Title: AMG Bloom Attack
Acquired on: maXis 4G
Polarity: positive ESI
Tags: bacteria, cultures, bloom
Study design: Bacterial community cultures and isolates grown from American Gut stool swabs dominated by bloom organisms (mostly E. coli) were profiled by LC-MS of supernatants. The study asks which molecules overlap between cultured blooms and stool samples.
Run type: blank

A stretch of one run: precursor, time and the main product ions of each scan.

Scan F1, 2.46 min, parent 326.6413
mz=84.0276 int=77 / mz=86.0792 int=374 / mz=130.0235 int=157 / mz=147.0471 int=228 / mz=169.0999 int=240 / mz=185.1281 int=441 / mz=186.1314 int=40 / mz=191.1082 int=46 / mz=197.0895 int=150 / mz=211.1021 int=44 / mz=213.1178 int=181 / mz=227.0578 int=168 / mz=244.0812 int=999 / mz=245.0833 int=97 / mz=310.1519 int=144

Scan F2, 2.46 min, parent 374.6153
mz=84.0270 int=144 / mz=84.0637 int=123 / mz=86.0792 int=116 / mz=102.0344 int=119 / mz=104.0319 int=88 / mz=110.0469 int=54 / mz=116.0469 int=308 / mz=120.0572 int=90 / mz=129.0755 int=145 / mz=130.0608 int=69 / mz=134.0464 int=57 / mz=140.0427 int=52 / mz=147.0840 int=138 / mz=167.0483 int=588 / mz=168.0505 int=77 / mz=185.0551 int=357 / mz=215.0430 int=70 / mz=217.0888 int=198 / mz=218.0934 int=51 / mz=226.1081 int=114 / mz=233.0497 int=441 / mz=243.0322 int=63 / mz=244.1180 int=999 / mz=245.0914 int=116 / mz=245.1207 int=128 / mz=247.1071 int=47 / mz=263.0966 int=48 / mz=275.0940 int=47

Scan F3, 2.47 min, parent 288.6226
mz=86.0790 int=244 / mz=95.0417 int=42 / mz=110.0490 int=999 / mz=111.0506 int=54 / mz=116.0471 int=754 / mz=138.0366 int=44 / mz=178.0965 int=266 / mz=223.1117 int=356 / mz=251.1001 int=424

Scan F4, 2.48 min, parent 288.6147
mz=86.0768 int=230 / mz=110.0463 int=999 / mz=111.0487 int=42 / mz=116.0445 int=715 / mz=117.0471 int=41 / mz=138.0340 int=42 / mz=178.0941 int=249 / mz=223.1057 int=411 / mz=251.0944 int=431 / mz=252.0972 int=49

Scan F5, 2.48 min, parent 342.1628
mz=86.0773 int=187 / mz=110.0455 int=47 / mz=116.0450 int=71 / mz=183.1075 int=91 / mz=199.1380 int=43 / mz=211.0956 int=108 / mz=229.1034 int=999 / mz=230.1051 int=90 / mz=342.1648 int=154

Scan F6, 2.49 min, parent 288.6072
mz=86.0746 int=247 / mz=110.0434 int=999 / mz=111.0454 int=53 / mz=116.0413 int=746 / mz=138.0313 int=40 / mz=178.0896 int=221 / mz=223.1000 int=471 / mz=224.1032 int=44 / mz=251.0880 int=540 / mz=252.0906 int=67

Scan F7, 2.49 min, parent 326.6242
mz=84.0235 int=86 / mz=86.0747 int=404 / mz=130.0169 int=135 / mz=147.0396 int=258 / mz=169.0910 int=226 / mz=185.1183 int=396 / mz=191.0993 int=50 / mz=197.0792 int=141 / mz=211.0912 int=41 / mz=213.1060 int=176 / mz=227.0462 int=150 / mz=244.0685 int=999 / mz=245.0719 int=87 / mz=310.1367 int=139

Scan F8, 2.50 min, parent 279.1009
mz=86.0749 int=999 / mz=87.0762 int=68 / mz=103.0280 int=42 / mz=107.0212 int=79 / mz=120.0500 int=940 / mz=121.0529 int=69 / mz=132.0690 int=60 / mz=136.0404 int=97 / mz=166.0451 int=138 / mz=167.0413 int=43 / mz=277.0838 int=51 / mz=279.0982 int=93

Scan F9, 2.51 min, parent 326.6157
mz=84.0209 int=51 / mz=86.0724 int=419 / mz=116.0381 int=76 / mz=128.0707 int=130 / mz=130.0139 int=206 / mz=147.0353 int=176 / mz=169.0869 int=194 / mz=171.0666 int=49 / mz=185.1136 int=404 / mz=191.0919 int=54 / mz=197.0740 int=203 / mz=213.0648 int=44 / mz=213.1010 int=192 / mz=217.0709 int=70 / mz=227.0402 int=133 / mz=244.0614 int=999 / mz=245.0491 int=151 / mz=268.0909 int=54 / mz=310.1275 int=85

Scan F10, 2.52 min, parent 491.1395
mz=136.0344 int=314 / mz=229.0859 int=999 / mz=230.0885 int=131 / mz=235.0733 int=123 / mz=263.0600 int=51

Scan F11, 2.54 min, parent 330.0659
mz=84.0184 int=135 / mz=86.0673 int=241 / mz=102.0207 int=102 / mz=116.0325 int=432 / mz=120.0413 int=454 / mz=128.0636 int=164 / mz=130.0057 int=213 / mz=141.0553 int=125 / mz=143.0711 int=400 / mz=148.0099 int=141 / mz=169.0206 int=87 / mz=169.0418 int=105 / mz=171.0556 int=302 / mz=175.0506 int=103 / mz=185.1030 int=477 / mz=194.0593 int=168 / mz=204.0513 int=124 / mz=208.0107 int=89 / mz=213.0546 int=94 / mz=213.0833 int=222 / mz=217.0629 int=615 / mz=227.0295 int=145 / mz=229.0765 int=203 / mz=245.0059 int=114 / mz=245.0373 int=999 / mz=268.0774 int=602 / mz=316.0662 int=157 / mz=328.0618 int=95

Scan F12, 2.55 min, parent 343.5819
mz=86.0658 int=43 / mz=112.0470 int=224 / mz=120.0381 int=141 / mz=127.0414 int=162 / mz=140.0321 int=44 / mz=142.0473 int=362 / mz=154.0428 int=44 / mz=155.0269 int=120 / mz=156.0397 int=183 / mz=157.0522 int=77 / mz=169.0484 int=263 / mz=183.0839 int=59 / mz=186.0696 int=221 / mz=197.0337 int=113 / mz=214.0544 int=468 / mz=215.0571 int=47 / mz=217.0564 int=71 / mz=229.0740 int=999 / mz=230.0772 int=100 / mz=311.0737 int=126

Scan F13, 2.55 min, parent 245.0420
mz=98.0252 int=48 / mz=120.0381 int=410 / mz=121.0412 int=23 / mz=148.0235 int=20 / mz=153.0113 int=61 / mz=154.0188 int=487 / mz=155.0224 int=33 / mz=172.0517 int=82 / mz=217.0574 int=136 / mz=245.0422 int=999

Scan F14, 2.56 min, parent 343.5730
mz=112.0439 int=144 / mz=120.0349 int=102 / mz=127.0379 int=110 / mz=142.0437 int=377 / mz=155.0224 int=84 / mz=156.0358 int=189 / mz=157.0480 int=67 / mz=169.0442 int=207 / mz=183.0794 int=53 / mz=186.0638 int=136 / mz=197.0285 int=98 / mz=214.0487 int=409 / mz=217.0502 int=59 / mz=229.0681 int=999 / mz=230.0709 int=110 / mz=311.0646 int=126

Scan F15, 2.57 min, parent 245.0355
mz=98.0231 int=48 / mz=120.0339 int=340 / mz=121.0394 int=34 / mz=130.9974 int=25 / mz=137.0203 int=25 / mz=153.0078 int=37 / mz=154.0144 int=478 / mz=155.0176 int=29 / mz=172.0441 int=56 / mz=197.0564 int=23 / mz=200.0318 int=24 / mz=217.0518 int=133 / mz=245.0361 int=999

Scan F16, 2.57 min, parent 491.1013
mz=136.0233 int=283 / mz=229.0678 int=999 / mz=230.0696 int=127 / mz=235.0550 int=129 / mz=263.0403 int=69

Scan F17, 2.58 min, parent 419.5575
mz=86.0612 int=66 / mz=120.0309 int=70 / mz=127.0346 int=115 / mz=133.0066 int=100 / mz=155.0189 int=309 / mz=183.0740 int=171 / mz=213.0002 int=138 / mz=217.0455 int=304 / mz=218.0494 int=40 / mz=230.0196 int=999 / mz=231.0230 int=121 / mz=240.0739 int=52 / mz=245.0284 int=157 / mz=252.0321 int=126 / mz=337.0872 int=395 / mz=338.0895 int=90 / mz=365.0699 int=345 / mz=366.0728 int=65 / mz=399.0418 int=155 / mz=400.0475 int=44

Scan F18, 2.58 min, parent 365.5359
mz=84.0103 int=89 / mz=84.0468 int=133 / mz=86.0613 int=81 / mz=104.0098 int=83 / mz=114.0444 int=85 / mz=116.0233 int=183 / mz=120.0314 int=233 / mz=123.0421 int=65 / mz=129.0497 int=123 / mz=130.0321 int=114 / mz=147.0533 int=255 / mz=151.0252 int=147 / mz=154.0350 int=121 / mz=165.0461 int=72 / mz=167.0137 int=959 / mz=168.0217 int=138 / mz=193.0301 int=76 / mz=200.0372 int=114 / mz=214.9979 int=150 / mz=217.0466 int=300 / mz=221.0145 int=59 / mz=226.0640 int=105 / mz=229.0622 int=544 / mz=230.0665 int=59 / mz=238.0338 int=150 / mz=244.0661 int=999 / mz=245.0457 int=137 / mz=245.0658 int=140

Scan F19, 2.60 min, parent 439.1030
mz=86.0589 int=367 / mz=98.0176 int=58 / mz=116.0201 int=238 / mz=183.0700 int=532 / mz=184.0733 int=41 / mz=211.0532 int=999 / mz=212.0551 int=79 / mz=229.0558 int=336 / mz=230.0585 int=44 / mz=324.0886 int=481 / mz=325.0920 int=90 / mz=326.0664 int=278 / mz=327.0703 int=54 / mz=439.1030 int=630

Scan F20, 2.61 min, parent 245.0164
mz=98.0150 int=79 / mz=120.0254 int=416 / mz=121.0287 int=22 / mz=152.9955 int=30 / mz=154.0027 int=235 / mz=172.0328 int=33 / mz=217.0346 int=84 / mz=245.0162 int=999

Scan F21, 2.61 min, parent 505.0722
mz=86.0570 int=77 / mz=136.0130 int=245 / mz=229.0499 int=999 / mz=230.0524 int=102 / mz=249.0462 int=118

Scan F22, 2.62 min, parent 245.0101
mz=98.0130 int=77 / mz=120.0224 int=405 / mz=121.0264 int=23 / mz=152.9908 int=22 / mz=153.9990 int=224 / mz=172.0296 int=27 / mz=217.0281 int=75 / mz=245.0100 int=999

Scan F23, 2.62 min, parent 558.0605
mz=263.0123 int=320 / mz=264.0145 int=49 / mz=360.0182 int=999 / mz=361.0212 int=215

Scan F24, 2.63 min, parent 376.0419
mz=86.0551 int=92 / mz=110.0170 int=57 / mz=120.0223 int=488 / mz=121.0241 int=41 / mz=136.0088 int=50 / mz=183.0604 int=53 / mz=185.0766 int=103 / mz=217.0298 int=183 / mz=229.0443 int=999 / mz=230.0469 int=100 / mz=245.0098 int=190 / mz=376.0421 int=255

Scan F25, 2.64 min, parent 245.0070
mz=93.0261 int=43 / mz=98.0107 int=133 / mz=103.0005 int=48 / mz=119.9971 int=45 / mz=120.0207 int=715 / mz=121.0260 int=48 / mz=130.9830 int=29 / mz=153.9964 int=377 / mz=154.9998 int=46 / mz=172.0275 int=57 / mz=197.0349 int=40 / mz=217.0279 int=40 / mz=245.0077 int=999

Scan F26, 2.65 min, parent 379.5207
mz=84.0026 int=197 / mz=102.0040 int=577 / mz=118.0275 int=999 / mz=120.0210 int=484 / mz=121.0243 int=79 / mz=141.0332 int=130 / mz=143.0465 int=675 / mz=169.0144 int=173 / mz=169.0509 int=77 / mz=171.0269 int=500 / mz=183.0224 int=217 / mz=194.0277 int=149 / mz=199.0090 int=326 / mz=217.0262 int=925 / mz=218.0313 int=141 / mz=219.0394 int=184 / mz=226.9913 int=593 / mz=229.0043 int=330 / mz=245.0067 int=871 / mz=246.0084 int=103 / mz=247.0115 int=114 / mz=268.0328 int=560 / mz=269.0366 int=101 / mz=316.0101 int=127 / mz=326.0091 int=167 / mz=344.0111 int=794 / mz=345.0150 int=77 / mz=373.9857 int=102

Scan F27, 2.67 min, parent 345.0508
mz=86.0534 int=258 / mz=110.0163 int=999 / mz=111.0184 int=44 / mz=116.0128 int=298 / mz=137.9976 int=56 / mz=165.9791 int=53 / mz=178.0457 int=394 / mz=179.0477 int=63 / mz=183.0572 int=73 / mz=206.0256 int=45 / mz=211.0385 int=53 / mz=217.0423 int=78 / mz=223.0450 int=499 / mz=224.0456 int=72 / mz=229.0415 int=704 / mz=230.0451 int=68 / mz=251.0258 int=958 / mz=252.0292 int=111 / mz=319.0547 int=42 / mz=330.0282 int=41

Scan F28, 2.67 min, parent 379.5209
mz=84.0022 int=212 / mz=86.0533 int=111 / mz=102.0043 int=534 / mz=118.0275 int=999 / mz=119.0304 int=86 / mz=120.0219 int=458 / mz=143.0467 int=565 / mz=169.0129 int=135 / mz=169.0496 int=122 / mz=171.0273 int=462 / mz=183.0232 int=155 / mz=194.0287 int=104 / mz=197.0300 int=68 / mz=199.0069 int=245 / mz=217.0262 int=764 / mz=218.0284 int=143 / mz=226.9915 int=669 / mz=229.0063 int=325 / mz=229.0407 int=120 / mz=245.0084 int=725 / mz=246.0085 int=102 / mz=268.0337 int=530 / mz=316.0097 int=108 / mz=326.0103 int=186 / mz=342.0143 int=108 / mz=344.0122 int=761 / mz=345.0138 int=110 / mz=373.9837 int=91

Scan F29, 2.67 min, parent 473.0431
mz=120.0202 int=57 / mz=217.0266 int=167 / mz=229.0415 int=999 / mz=230.0438 int=97 / mz=245.0070 int=114 / mz=376.0375 int=83 / mz=473.0450 int=54

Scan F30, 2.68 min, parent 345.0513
mz=83.0153 int=59 / mz=86.0546 int=366 / mz=95.0148 int=50 / mz=110.0164 int=999 / mz=116.0124 int=345 / mz=120.0190 int=41 / mz=137.9999 int=41 / mz=147.0024 int=51 / mz=165.9785 int=52 / mz=169.0547 int=41 / mz=178.0452 int=236 / mz=183.0591 int=104 / mz=207.0303 int=41 / mz=223.0445 int=582 / mz=224.0485 int=107 / mz=227.0631 int=84 / mz=229.0422 int=500 / mz=234.0105 int=55 / mz=244.0058 int=63 / mz=251.0265 int=663 / mz=252.0324 int=123 / mz=255.0455 int=58 / mz=319.0526 int=50 / mz=324.0708 int=60
